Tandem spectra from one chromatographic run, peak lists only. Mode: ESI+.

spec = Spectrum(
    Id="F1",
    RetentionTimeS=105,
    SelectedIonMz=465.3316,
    peaks=[(465.330, 999), (448.249, 6), (405.258, 7), (404.993, 7), (331.143, 26), (315.156, 14), (301.152, 11), (285.177, 6), (281.109, 6), (237.160, 8), (235.167, 8), (235.148, 35), (220.124, 18), (197.080, 16), (119.086, 6), (59.063, 217)]
)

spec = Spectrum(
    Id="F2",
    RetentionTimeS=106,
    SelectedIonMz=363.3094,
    peaks=[(363.313, 512), (346.256, 65), (328.245, 202), (328.184, 159), (322.284, 32), (322.272, 116), (303.175, 61), (296.212, 60), (281.184, 187), (281.167, 177), (251.053, 303), (251.038, 65), (242.988, 219), (242.959, 36), (236.934, 36), (233.028, 72), (198.976, 99), (195.125, 999), (193.109, 49), (177.118, 125), (169.099, 30), (151.101, 29), (149.022, 172), (133.086, 324), (89.060, 207)]
)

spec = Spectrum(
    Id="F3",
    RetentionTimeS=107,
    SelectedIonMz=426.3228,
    peaks=[(426.323, 430), (409.361, 194), (409.343, 999), (409.283, 333), (408.339, 115), (366.334, 58), (355.240, 57), (326.708, 272), (325.226, 55), (318.211, 52), (318.196, 372), (301.143, 53), (265.197, 195), (265.160, 50), (262.157, 55), (241.154, 988), (240.148, 575), (239.150, 446), (221.141, 68), (179.115, 59), (178.118, 51), (177.111, 142), (151.032, 167), (150.025, 149), (149.022, 147), (134.090, 153), (133.098, 70), (133.085, 302), (121.103, 84), (91.064, 47), (90.065, 106), (89.061, 323), (88.113, 87), (85.032, 110), (80.058, 82), (59.062, 69)]
)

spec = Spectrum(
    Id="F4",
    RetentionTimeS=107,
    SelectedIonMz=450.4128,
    peaks=[(450.411, 999), (433.352, 93), (433.317, 62), (433.283, 62), (433.256, 468), (433.164, 235), (415.334, 23), (415.322, 46), (415.310, 91), (391.162, 44), (349.140, 28), (283.175, 38), (283.156, 176), (169.085, 29), (149.018, 27), (127.121, 25), (127.112, 50), (109.103, 23), (91.061, 14), (88.114, 680), (59.063, 74)]
)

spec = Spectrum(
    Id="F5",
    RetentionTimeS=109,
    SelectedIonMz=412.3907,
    peaks=[(412.386, 999), (395.300, 42), (395.280, 21), (395.260, 104), (377.268, 61), (371.165, 101), (359.298, 60), (293.188, 134), (293.170, 27), (189.159, 14), (132.131, 72), (111.125, 44), (102.121, 32), (59.063, 454)]
)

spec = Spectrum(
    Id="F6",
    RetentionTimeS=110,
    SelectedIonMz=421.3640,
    peaks=[(421.368, 999), (403.335, 164), (386.350, 69), (362.156, 100), (361.146, 33), (361.042, 22), (338.966, 43), (337.190, 86), (326.034, 53), (256.994, 84), (231.016, 115), (169.024, 15), (157.070, 44), (143.157, 42), (143.118, 42), (59.062, 612)]
)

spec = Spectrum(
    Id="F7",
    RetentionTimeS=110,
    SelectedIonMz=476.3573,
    peaks=[(476.358, 529), (459.337, 155), (459.268, 60), (441.362, 59), (441.315, 960), (439.915, 25), (433.242, 49), (364.168, 22), (331.303, 24), (331.284, 40), (327.276, 64), (313.272, 999), (310.168, 21), (239.237, 23), (203.092, 132), (185.081, 82), (133.088, 27), (129.053, 54)]
)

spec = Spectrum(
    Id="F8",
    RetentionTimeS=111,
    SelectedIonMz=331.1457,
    peaks=[(331.144, 249), (314.266, 47), (314.147, 84), (313.132, 113), (282.246, 21), (281.105, 45), (235.147, 999), (234.143, 37), (223.145, 63), (220.124, 709), (208.118, 26), (206.089, 35), (205.093, 81), (193.100, 28), (176.989, 29), (150.025, 36), (149.022, 97), (98.984, 20), (91.054, 74)]
)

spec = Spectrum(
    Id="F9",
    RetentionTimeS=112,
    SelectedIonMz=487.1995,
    peaks=[(487.198, 999), (452.297, 18), (426.259, 6), (353.128, 104), (293.182, 14), (219.055, 88), (59.064, 13)]
)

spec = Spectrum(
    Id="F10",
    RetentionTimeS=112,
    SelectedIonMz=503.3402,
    peaks=[(486.385, 98), (486.308, 47), (486.286, 109), (468.359, 48), (468.322, 64), (460.285, 53), (460.244, 311), (444.272, 62), (444.243, 62), (443.256, 31), (442.269, 52), (442.233, 83), (406.372, 35), (406.351, 121), (382.274, 999), (360.215, 37), (340.297, 89), (340.275, 27), (284.279, 33), (133.091, 71), (126.036, 58), (122.070, 960), (81.045, 48), (59.065, 38)]
)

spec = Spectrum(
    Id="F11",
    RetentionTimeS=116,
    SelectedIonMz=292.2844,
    peaks=[(292.283, 392), (275.257, 999), (274.220, 49), (257.169, 69), (209.163, 23), (180.109, 51), (179.107, 43), (163.053, 28), (107.071, 624), (89.061, 284), (71.087, 89), (57.072, 46)]
)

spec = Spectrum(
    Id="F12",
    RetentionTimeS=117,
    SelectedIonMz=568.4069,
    peaks=[(568.403, 233), (510.354, 999), (492.341, 56), (184.073, 101)]
)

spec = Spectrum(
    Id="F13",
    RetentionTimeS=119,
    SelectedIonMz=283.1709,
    peaks=[(266.158, 628), (265.253, 502), (242.231, 160), (224.136, 307), (209.074, 149), (182.086, 277), (171.028, 403), (162.993, 524), (152.030, 127), (151.033, 252), (140.069, 456), (133.101, 605), (114.961, 999), (102.965, 78), (95.087, 100), (93.073, 99), (83.086, 47), (57.078, 116)]
)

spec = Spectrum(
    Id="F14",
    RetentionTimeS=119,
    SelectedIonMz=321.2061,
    peaks=[(304.263, 26), (279.156, 31), (261.163, 47), (238.153, 45), (238.121, 23), (219.185, 22), (209.082, 72), (204.095, 21), (191.071, 126), (177.058, 46), (167.035, 30), (149.023, 999), (71.086, 34)]
)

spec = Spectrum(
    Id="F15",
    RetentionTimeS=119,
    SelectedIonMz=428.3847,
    peaks=[(411.348, 392), (411.317, 269), (411.307, 54), (410.305, 54), (393.342, 158), (393.318, 105), (387.247, 52), (368.013, 204), (327.068, 144), (309.295, 140), (309.276, 999), (302.149, 277), (294.180, 523), (293.173, 182), (271.170, 44), (271.153, 175), (203.185, 38), (152.030, 65), (149.024, 65), (146.025, 284), (99.044, 53), (88.114, 100), (88.111, 50), (83.085, 24), (59.063, 601)]
)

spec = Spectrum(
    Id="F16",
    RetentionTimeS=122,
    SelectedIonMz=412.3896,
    peaks=[(412.391, 999), (359.319, 17), (134.070, 36), (133.062, 45), (121.097, 20), (100.114, 13), (88.114, 30), (87.045, 13), (59.064, 387)]
)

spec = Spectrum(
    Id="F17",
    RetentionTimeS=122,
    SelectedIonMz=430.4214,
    peaks=[(430.423, 999), (413.362, 8), (413.298, 5), (412.339, 28), (412.309, 23), (395.335, 8), (370.199, 7), (267.268, 52), (170.059, 7), (152.067, 6), (143.065, 6), (89.060, 7), (88.118, 11), (59.066, 16)]
)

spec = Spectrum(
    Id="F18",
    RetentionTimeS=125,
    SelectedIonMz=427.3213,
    peaks=[(410.362, 61), (409.362, 61), (409.316, 276), (391.306, 120), (367.234, 392), (367.209, 174), (367.202, 58), (315.121, 81), (307.192, 438), (301.142, 237), (293.193, 243), (293.178, 999), (275.179, 101), (275.161, 101), (263.165, 111), (231.176, 23), (157.104, 133), (109.103, 47), (88.114, 78), (59.072, 70), (59.061, 149)]
)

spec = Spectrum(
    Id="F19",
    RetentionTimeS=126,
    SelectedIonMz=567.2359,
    peaks=[(567.232, 999), (507.273, 45), (507.233, 11), (449.211, 11), (160.024, 6), (59.064, 109)]
)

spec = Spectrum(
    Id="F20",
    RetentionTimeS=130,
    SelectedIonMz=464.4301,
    peaks=[(464.428, 999), (447.384, 40), (447.325, 12), (447.109, 32), (446.293, 87), (423.314, 39), (344.005, 28), (309.169, 20), (303.231, 52), (292.300, 82), (224.067, 17), (223.066, 11), (171.136, 56), (88.113, 455)]
)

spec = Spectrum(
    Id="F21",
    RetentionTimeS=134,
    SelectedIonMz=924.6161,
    peaks=[(924.614, 266), (907.339, 27), (864.660, 35), (864.570, 29), (864.367, 23), (864.313, 26), (553.247, 21), (548.309, 23), (531.267, 46), (394.348, 999), (394.313, 63), (377.324, 543), (195.122, 196)]
)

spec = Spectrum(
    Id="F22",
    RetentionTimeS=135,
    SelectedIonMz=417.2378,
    peaks=[(417.236, 999), (400.336, 28), (400.313, 16), (400.301, 31), (400.253, 21), (400.193, 28), (399.323, 248), (399.280, 56), (399.216, 21), (382.324, 31), (382.296, 15), (381.327, 19), (381.317, 55), (376.216, 15), (376.189, 13), (371.335, 25), (357.255, 15), (357.226, 74), (356.222, 20), (354.317, 44), (353.321, 107), (339.279, 19), (339.234, 62), (339.221, 24), (336.316, 48), (335.271, 19), (335.124, 67), (321.237, 36), (299.199, 45), (297.218, 19), (297.197, 172), (296.197, 105), (295.191, 40), (293.173, 31), (279.215, 65), (59.065, 70)]
)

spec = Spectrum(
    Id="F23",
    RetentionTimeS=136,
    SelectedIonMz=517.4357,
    peaks=[(517.435, 999), (515.710, 9), (515.675, 11), (500.372, 8), (482.385, 6), (482.362, 7), (482.338, 15), (461.189, 42), (458.277, 11), (457.267, 7), (457.228, 15), (457.183, 11), (457.165, 28), (437.217, 8), (416.170, 12), (405.131, 5), (397.291, 5), (397.269, 8), (397.200, 29), (397.178, 6), (396.292, 21), (369.148, 6), (355.289, 19), (349.064, 9), (122.071, 31), (59.064, 202)]
)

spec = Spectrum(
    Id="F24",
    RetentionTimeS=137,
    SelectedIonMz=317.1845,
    peaks=[(317.186, 999), (300.268, 26), (299.320, 97), (299.312, 39), (299.179, 109), (282.256, 63), (281.271, 25), (257.253, 32), (256.967, 104), (255.228, 40), (98.977, 25), (86.061, 19), (81.074, 27), (59.069, 19)]
)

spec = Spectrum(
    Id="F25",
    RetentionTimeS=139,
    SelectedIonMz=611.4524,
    peaks=[(569.442, 23), (551.435, 999), (551.286, 64), (551.230, 60), (551.161, 22), (537.335, 37), (524.355, 88), (491.265, 28), (355.222, 113), (333.160, 35), (313.194, 42), (296.215, 41), (295.193, 777)]
)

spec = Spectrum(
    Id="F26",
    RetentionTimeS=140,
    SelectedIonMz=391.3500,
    peaks=[(331.148, 41), (279.159, 82), (261.147, 26), (167.033, 131), (149.023, 999), (71.087, 33), (59.063, 39)]
)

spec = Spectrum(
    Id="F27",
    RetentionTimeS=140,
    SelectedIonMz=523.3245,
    peaks=[(523.324, 999), (521.732, 44), (521.707, 59), (505.272, 29), (463.306, 97), (463.232, 83), (463.189, 42), (331.142, 117), (251.144, 41), (235.146, 20), (184.073, 48), (59.063, 273)]
)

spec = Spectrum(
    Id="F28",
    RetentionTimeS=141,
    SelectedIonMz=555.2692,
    peaks=[(555.266, 464), (553.603, 21), (434.307, 999), (126.036, 53), (122.071, 716)]
)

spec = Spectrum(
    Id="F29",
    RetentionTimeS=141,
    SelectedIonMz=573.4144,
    peaks=[(555.388, 26), (555.369, 72), (555.340, 65), (514.303, 25), (513.310, 75), (513.244, 50), (513.209, 63), (513.189, 33), (513.140, 42), (471.198, 108), (453.185, 999), (434.299, 119), (411.168, 45), (317.188, 112), (295.273, 54), (295.194, 29), (295.154, 38), (295.118, 111), (261.042, 66), (217.061, 54), (122.072, 45), (59.061, 48)]
)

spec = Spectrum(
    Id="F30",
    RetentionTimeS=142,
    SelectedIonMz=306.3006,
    peaks=[(306.301, 437), (289.273, 879), (289.168, 33), (276.288, 49), (219.176, 50), (183.205, 27), (107.072, 999), (89.060, 325), (71.087, 29), (57.078, 56)]
)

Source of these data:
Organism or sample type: Homo sapiens
Method: positive mode QTOF
Dose: 200 uM
Strain: HuH-7_Lok
Genotype: empty vector
Medium: delipidated serum DMEM
Time: 24 hours
Material: cells
Treatment: BSA-oleic acid
Dataset: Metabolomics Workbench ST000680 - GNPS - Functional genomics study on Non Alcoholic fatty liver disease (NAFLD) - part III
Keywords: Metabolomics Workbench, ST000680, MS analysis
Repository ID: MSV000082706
